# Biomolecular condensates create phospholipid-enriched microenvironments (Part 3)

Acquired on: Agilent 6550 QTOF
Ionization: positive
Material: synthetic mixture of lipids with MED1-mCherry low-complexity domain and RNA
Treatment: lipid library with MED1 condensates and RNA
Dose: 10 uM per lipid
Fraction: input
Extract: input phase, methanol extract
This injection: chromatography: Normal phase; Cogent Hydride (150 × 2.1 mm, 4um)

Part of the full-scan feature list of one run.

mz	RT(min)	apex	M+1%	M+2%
308.117	0.59	5.2e5	18	-
346.010	0.59	3.8e5	-	-
251.237	0.59	2.9e5	17	-
237.221	0.59	1.5e5	-	-
317.056	0.59	1.2e5	-	-
674.462	0.59	1.1e5	-	-
329.096	0.59	1.1e5	-	-
338.342	0.59	1.1e5	-	-
478.321	0.59	1.0e5	-	-
225.149	0.59	9.4e4	-	-
149.023	0.59	9.2e4	-	-
291.265	0.59	8.8e4	-	-
263.236	0.59	8.6e4	-	-
277.252	0.59	8.3e4	-	-
129.066	0.59	7.2e4	-	-
249.221	0.59	6.7e4	-	-
371.315	0.59	5.9e4	-	-
321.130	0.61	4.7e5	14	-
930.192	0.61	3.1e5	33	11
638.101	0.61	3.0e5	25	-
311.186	0.61	1.6e5	18	-
201.103	0.61	1.6e5	17	19
223.206	0.61	1.2e5	-	-
249.108	0.61	1.2e5	-	-
419.088	0.61	1.0e5	-	-
609.146	0.61	7.4e4	-	-
229.097	0.61	5.3e4	-	-
901.237	0.63	8.7e4	34	-
311.203	0.64	1.3e5	18	-
89.071	0.68	6.2e4	-	-
168.102	0.68	4.9e4	-	-
293.175	0.69	3.1e6	-	-
260.166	0.71	8.8e4	-	-
132.066	0.73	7.4e4	-	-
371.075	0.74	1.4e5	-	-
292.114	0.76	7.7e4	-	-
293.100	0.79	2.2e7	16	3
235.093	0.79	1.8e5	-	-
160.060	0.81	2.4e5	-	-
187.072	0.81	1.1e5	-	-
159.077	0.81	9.1e4	-	-
131.082	0.81	6.9e4	-	-
247.093	0.81	6.1e4	-	-
189.087	0.83	2.1e5	-	-
773.587	0.88	1.4e5	58	-
420.332	0.89	1.6e5	19	-
266.212	0.93	1.1e5	-	-
353.233	0.93	5.9e4	-	-
335.011	0.96	5.8e4	-	-
415.212	0.97	1.2e5	25	-
294.206	0.99	5.0e5	-	-
295.204	0.99	9.9e4	-	-
354.229	0.99	7.3e4	24	-
310.202	1.01	1.0e6	-	-
674.463	1.01	9.5e4	47	-
792.629	1.01	6.8e4	65	-
492.324	1.01	6.2e4	33	-
312.211	1.01	5.2e4	-	-
475.297	1.02	7.5e4	35	-
269.211	1.02	5.8e4	-	-
391.284	1.02	5.6e4	-	-
295.210	1.04	9.6e4	-	-
165.054	1.04	6.0e4	-	-
292.191	1.06	1.0e5	-	-
220.170	1.07	1.2e5	22	-
238.144	1.07	8.3e4	-	-
237.113	1.09	7.8e5	15	-
294.178	1.09	4.6e5	14	-
311.198	1.09	2.4e5	-	-
325.201	1.09	1.9e5	27	-
209.117	1.09	1.0e5	20	-
321.315	1.09	8.6e4	22	-
60.044	1.09	8.4e4	-	-
277.181	1.09	7.9e4	-	-
351.227	1.09	7.6e4	24	-
335.331	1.09	5.8e4	-	-
241.216	1.09	5.6e4	-	-
312.206	1.09	5.4e4	-	-
269.247	1.09	5.4e4	-	-
255.195	1.09	5.3e4	-	-
219.138	1.09	5.1e4	-	-
241.181	1.09	5.0e4	-	-
255.232	1.09	4.8e4	-	-
227.200	1.09	4.7e4	-	-
565.275	1.11	2.1e5	36	9
221.117	1.11	1.6e5	15	-
582.301	1.11	8.6e4	39	-
59.060	1.11	5.2e4	-	-
504.325	1.12	3.1e6	29	5
487.298	1.12	5.9e5	30	-
545.351	1.12	3.1e5	37	-
532.355	1.12	6.4e4	46	-
930.191	1.19	8.5e4	38	-
189.087	1.21	1.1e5	-	-
209.156	1.21	4.7e4	-	-
315.081	1.22	8.0e5	11	-
331.054	1.22	2.1e5	13	9
927.427	1.27	1.5e5	60	-
869.375	1.29	3.2e6	57	17
1177.459	1.29	1.7e5	67	26
